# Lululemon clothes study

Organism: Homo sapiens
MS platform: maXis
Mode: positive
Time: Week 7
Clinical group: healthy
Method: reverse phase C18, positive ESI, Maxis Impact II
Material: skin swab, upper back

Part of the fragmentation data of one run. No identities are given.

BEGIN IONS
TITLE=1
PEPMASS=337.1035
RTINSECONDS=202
151.040 31
175.081 19
213.039 17
221.057 23
232.932 13
265.130 8
279.154 17
293.351 8
317.060 20
321.176 22
325.096 18
326.106 45
330.008 22
335.180 9
337.108 100
END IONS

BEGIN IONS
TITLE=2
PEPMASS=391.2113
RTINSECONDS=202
89.059 5
103.075 15
133.081 5
139.056 5
147.094 7
151.077 5
167.020 6
177.116 7
179.067 5
181.023 5
217.122 8
221.013 5
233.078 5
235.122 6
235.150 5
239.133 5
251.140 7
261.157 6
284.171 5
292.867 7
297.242 5
325.765 7
342.284 5
353.879 6
357.699 6
366.693 5
368.874 6
380.225 6
380.729 8
388.709 5
389.206 12
389.710 6
391.213 100
END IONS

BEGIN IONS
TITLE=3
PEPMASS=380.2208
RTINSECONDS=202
89.058 73
90.064 22
103.076 100
104.046 20
105.079 16
117.065 19
130.089 21
133.084 31
144.079 20
147.104 45
148.103 22
151.086 19
155.851 17
158.086 16
177.110 53
178.116 32
179.037 16
182.101 23
186.117 28
188.100 18
191.133 20
195.104 18
199.124 19
222.139 19
243.157 18
265.163 18
297.198 25
301.166 17
315.350 24
326.146 23
327.194 20
339.130 17
348.208 18
355.214 18
361.201 17
371.974 18
END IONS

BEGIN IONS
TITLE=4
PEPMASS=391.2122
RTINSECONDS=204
103.075 9
104.079 4
133.088 7
134.092 4
147.102 4
178.116 5
195.107 4
209.067 4
231.121 4
281.979 4
287.153 6
314.859 4
332.880 5
353.879 4
355.113 4
361.014 5
371.134 4
371.452 4
372.878 4
376.408 5
380.212 4
383.044 5
388.658 4
388.703 9
389.197 4
389.242 4
389.707 5
391.212 100
END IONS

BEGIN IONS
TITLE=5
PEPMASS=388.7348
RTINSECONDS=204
89.061 55
101.062 52
103.074 77
104.077 55
116.076 59
119.084 43
131.031 73
133.087 79
147.094 57
169.130 52
177.109 52
179.061 52
214.119 62
233.072 41
239.149 45
251.078 57
261.138 45
276.168 50
288.061 39
300.869 43
310.922 52
314.841 38
317.830 39
350.926 57
353.872 43
366.205 61
368.894 39
370.835 48
379.168 48
380.228 100
END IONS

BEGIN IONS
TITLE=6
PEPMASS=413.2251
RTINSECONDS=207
87.042 4
89.055 7
103.075 25
133.087 8
145.015 5
147.104 5
189.150 6
195.101 5
206.132 6
233.081 7
233.112 5
234.998 6
238.884 6
283.158 5
283.188 5
287.150 5
323.146 5
328.199 5
341.172 4
359.714 5
364.850 5
368.889 5
389.204 5
402.233 4
402.733 5
404.950 5
410.729 6
411.210 5
411.725 7
413.228 100
END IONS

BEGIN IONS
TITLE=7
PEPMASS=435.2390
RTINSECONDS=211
89.059 37
103.077 49
104.077 23
107.050 16
121.042 12
133.087 26
139.049 14
147.100 20
176.896 14
177.115 54
178.119 19
184.117 16
195.082 18
195.115 16
199.124 14
218.101 24
239.134 15
265.183 13
278.144 13
283.171 13
283.809 13
291.027 14
306.826 16
309.194 17
358.080 15
381.865 22
382.044 18
388.964 16
389.212 12
401.778 12
402.860 13
417.248 13
424.016 13
424.713 16
432.729 13
435.241 100
END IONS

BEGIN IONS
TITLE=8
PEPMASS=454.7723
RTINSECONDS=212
89.059 52
103.077 46
133.087 100
147.102 33
149.108 22
151.090 21
167.090 21
177.112 41
188.101 21
195.107 23
209.119 21
233.071 24
271.133 21
276.158 39
277.100 25
305.178 24
321.137 31
329.094 21
344.180 26
381.125 22
432.223 23
437.139 23
446.257 63
446.767 21
447.303 26
453.236 22
END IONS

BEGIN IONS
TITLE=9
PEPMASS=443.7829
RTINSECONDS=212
89.059 54
102.067 22
103.075 100
104.078 25
107.067 14
117.092 24
133.086 79
134.090 17
147.082 17
147.102 61
148.101 15
151.096 14
175.094 15
177.114 67
178.117 14
191.108 17
199.124 20
205.124 14
217.125 17
221.137 16
230.144 22
235.168 16
243.157 17
254.138 19
278.077 18
327.202 27
355.244 19
356.070 17
359.249 14
371.226 19
424.233 15
435.268 17
END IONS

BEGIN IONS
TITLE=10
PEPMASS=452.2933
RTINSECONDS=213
89.066 54
104.083 36
124.077 46
133.074 72
147.097 35
166.093 39
177.140 38
189.043 33
202.109 40
205.050 44
209.151 35
216.123 50
217.125 50
219.907 49
243.154 49
261.096 46
270.908 54
276.161 50
277.092 32
293.143 32
303.114 39
321.383 39
355.026 43
365.142 43
370.973 38
409.168 33
416.943 36
423.032 44
426.315 40
434.014 50
443.768 36
445.292 39
446.260 100
END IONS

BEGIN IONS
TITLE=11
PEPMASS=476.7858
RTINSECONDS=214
89.060 75
103.075 100
131.074 19
133.086 89
147.101 52
173.100 23
177.113 29
195.108 23
196.087 20
217.116 39
218.133 19
221.138 38
239.137 46
283.171 27
298.167 33
302.706 21
468.273 90
468.784 27
469.272 28
469.788 33
470.237 20
END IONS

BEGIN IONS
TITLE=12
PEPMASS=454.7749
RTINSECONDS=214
89.061 26
103.074 44
108.062 13
133.085 100
134.087 16
140.098 17
147.102 87
147.136 14
148.099 14
159.107 14
161.121 15
175.097 38
177.112 13
178.116 24
186.084 18
193.112 14
199.132 19
201.119 14
213.016 15
221.139 22
239.143 19
265.155 18
265.955 16
267.180 14
283.087 18
294.177 27
309.875 19
313.189 16
327.200 15
351.112 21
356.307 17
371.225 15
385.953 17
397.246 15
400.955 14
401.115 17
END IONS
